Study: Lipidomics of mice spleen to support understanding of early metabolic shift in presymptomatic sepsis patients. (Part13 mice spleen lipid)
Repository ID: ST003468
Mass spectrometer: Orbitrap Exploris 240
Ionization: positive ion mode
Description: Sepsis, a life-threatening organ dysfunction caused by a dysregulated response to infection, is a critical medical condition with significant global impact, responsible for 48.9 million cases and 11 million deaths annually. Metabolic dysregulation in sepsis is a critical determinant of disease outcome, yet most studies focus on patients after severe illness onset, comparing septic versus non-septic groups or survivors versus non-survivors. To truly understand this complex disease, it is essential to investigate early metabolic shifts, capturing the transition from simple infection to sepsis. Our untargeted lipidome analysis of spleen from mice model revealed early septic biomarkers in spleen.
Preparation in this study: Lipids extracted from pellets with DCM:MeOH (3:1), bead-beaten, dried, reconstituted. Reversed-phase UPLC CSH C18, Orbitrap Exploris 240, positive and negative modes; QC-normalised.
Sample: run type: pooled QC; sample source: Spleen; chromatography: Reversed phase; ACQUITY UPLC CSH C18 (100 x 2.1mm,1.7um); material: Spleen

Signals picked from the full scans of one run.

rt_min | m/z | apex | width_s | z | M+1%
13.44 | 644.562 | 1.0e6 | 3 | - | -
13.44 | 300.145 | 6.7e5 | 13 | - | -
13.44 | 1235.249 | 6.6e5 | 3 | - | -
13.44 | 1272.235 | 6.5e5 | 12 | - | -
13.45 | 774.637 | 2.5e6 | 9 | 1 | 55
13.45 | 972.295 | 1.9e6 | 3 | - | -
13.45 | 891.211 | 1.3e6 | 3 | 1 | 89
13.45 | 1024.359 | 1.1e6 | 3 | 1 | 95
13.45 | 801.161 | 1.0e6 | 3 | 1 | 65
13.45 | 368.425 | 8.6e5 | 19 | - | -
13.45 | 1325.303 | 4.7e5 | 7 | - | -
13.46 | 866.663 | 2.1e6 | 5 | 1 | 54
13.46 | 853.471 | 5.1e5 | 5 | - | -
13.46 | 1266.340 | 4.9e5 | 5 | - | -
13.46 | 872.650 | 4.9e5 | 7 | - | -
13.46 | 1134.787 | 4.8e5 | 3 | - | -
13.47 | 849.273 | 6.1e6 | 7 | 1 | 79
13.47 | 852.266 | 1.6e6 | 6 | - | -
13.47 | 728.265 | 9.5e5 | 4 | 1 | 61
13.47 | 1211.270 | 8.6e5 | 14 | 1 | 90
13.47 | 1066.791 | 5.5e5 | 4 | - | -
13.48 | 664.457 | 1.4e6 | 21 | - | -
13.48 | 1208.273 | 1.2e6 | 16 | - | -
13.48 | 1271.240 | 1.0e6 | 13 | - | -
13.48 | 832.294 | 9.8e5 | 3 | 1 | 70
13.48 | 1020.354 | 5.9e5 | 7 | - | -
13.50 | 1005.167 | 7.2e6 | 6 | 1 | 95
13.50 | 989.185 | 7.1e6 | 4 | - | -
13.50 | 1141.203 | 2.4e6 | 3 | 1 | 83
13.50 | 1011.251 | 2.3e6 | 4 | - | -
13.50 | 1010.250 | 2.2e6 | 4 | - | -
13.50 | 877.160 | 2.2e6 | 5 | - | -
13.50 | 878.160 | 2.0e6 | 5 | - | -
13.50 | 1174.286 | 2.0e6 | 5 | - | -
13.50 | 879.160 | 1.8e6 | 4 | 1 | 64
13.50 | 1140.209 | 1.6e6 | 3 | - | -
13.50 | 1155.183 | 1.5e6 | 5 | 1 | 94
13.50 | 800.651 | 1.3e6 | 6 | 1 | 50
13.50 | 985.104 | 1.1e6 | 3 | - | -
13.50 | 1025.261 | 9.2e5 | 5 | - | -
13.50 | 1283.295 | 7.2e5 | 8 | - | -
13.50 | 904.334 | 6.8e5 | 7 | 1 | 88
13.50 | 1220.346 | 6.8e5 | 7 | 1 | 100
13.50 | 718.611 | 6.1e5 | 4 | - | -
13.50 | 1117.228 | 5.9e5 | 3 | - | -
13.50 | 1282.291 | 5.6e5 | 7 | - | -
13.51 | 1118.223 | 5.4e6 | 4 | 1 | 109
13.51 | 1176.291 | 4.8e6 | 6 | 1 | 91
13.51 | 1084.344 | 4.6e6 | 4 | 1 | 101
13.51 | 1175.283 | 2.6e6 | 5 | - | -
13.51 | 850.669 | 2.3e6 | 5 | 1 | 52
13.51 | 802.248 | 2.2e6 | 3 | 1 | 77
13.51 | 1346.240 | 1.4e6 | 12 | 1 | 86
13.51 | 951.198 | 1.1e6 | 4 | 1 | 71
13.51 | 681.484 | 9.6e5 | 19 | - | -
13.51 | 1289.271 | 8.5e5 | 5 | - | -
13.51 | 1161.267 | 7.1e5 | 12 | - | -
13.51 | 1147.251 | 5.2e5 | 3 | - | -
13.52 | 1058.255 | 6.3e6 | 6 | - | -
13.52 | 1062.254 | 2.0e6 | 6 | - | -
13.52 | 1102.194 | 1.1e6 | 6 | - | -
13.52 | 741.196 | 8.2e5 | 4 | 1 | 55
13.52 | 1148.250 | 6.0e5 | 3 | - | -
13.53 | 1000.289 | 6.7e6 | 21 | - | -
13.53 | 782.606 | 2.4e6 | 4 | 1 | 54
13.53 | 1002.285 | 2.2e6 | 7 | 1 | 42
13.53 | 1446.158 | 1.9e6 | 6 | 1 | 130
13.53 | 1341.334 | 1.7e6 | 4 | 1 | 100
13.53 | 1344.239 | 1.3e6 | 12 | - | -
13.53 | 1104.191 | 1.1e6 | 5 | 1 | 61
13.53 | 1370.359 | 9.3e5 | 3 | - | -
13.53 | 548.504 | 9.2e5 | 5 | - | -
13.54 | 980.333 | 7.2e6 | 3 | - | -
13.54 | 945.200 | 4.0e6 | 3 | 1 | 84
13.54 | 931.218 | 3.2e6 | 3 | 1 | 70
13.54 | 1284.276 | 2.9e6 | 6 | 1 | 112
13.54 | 930.224 | 2.8e6 | 3 | - | -
13.54 | 824.653 | 2.8e6 | 5 | - | -
13.54 | 680.480 | 2.3e6 | 23 | - | -
13.54 | 950.286 | 1.6e6 | 3 | - | -
13.54 | 1296.344 | 1.6e6 | 5 | 1 | 117
13.54 | 949.198 | 1.5e6 | 7 | 1 | 74
13.54 | 1269.238 | 1.2e6 | 9 | - | -
13.54 | 1372.361 | 1.2e6 | 4 | 1 | 74
13.54 | 1055.353 | 1.1e6 | 3 | - | -
13.54 | 1192.241 | 1.0e6 | 3 | 1 | 104
13.54 | 1401.303 | 7.7e5 | 6 | - | -
13.54 | 1240.263 | 6.5e5 | 17 | - | -
13.54 | 907.248 | 6.5e5 | 3 | - | -
13.55 | 1254.281 | 4.8e6 | 7 | - | -
13.55 | 1386.192 | 3.0e6 | 3 | 1 | 117
13.55 | 1299.343 | 1.9e6 | 4 | - | -
13.55 | 704.213 | 7.4e5 | 19 | - | -
13.56 | 1059.256 | 6.9e6 | 6 | 1 | 82
13.56 | 730.575 | 3.3e6 | 5 | - | -
13.56 | 910.278 | 3.2e6 | 3 | - | -
13.56 | 1116.318 | 2.3e6 | 3 | - | -
13.56 | 758.222 | 2.1e6 | 3 | - | -
13.57 | 1007.344 | 4.3e6 | 3 | - | -
13.57 | 908.280 | 4.1e6 | 3 | - | -
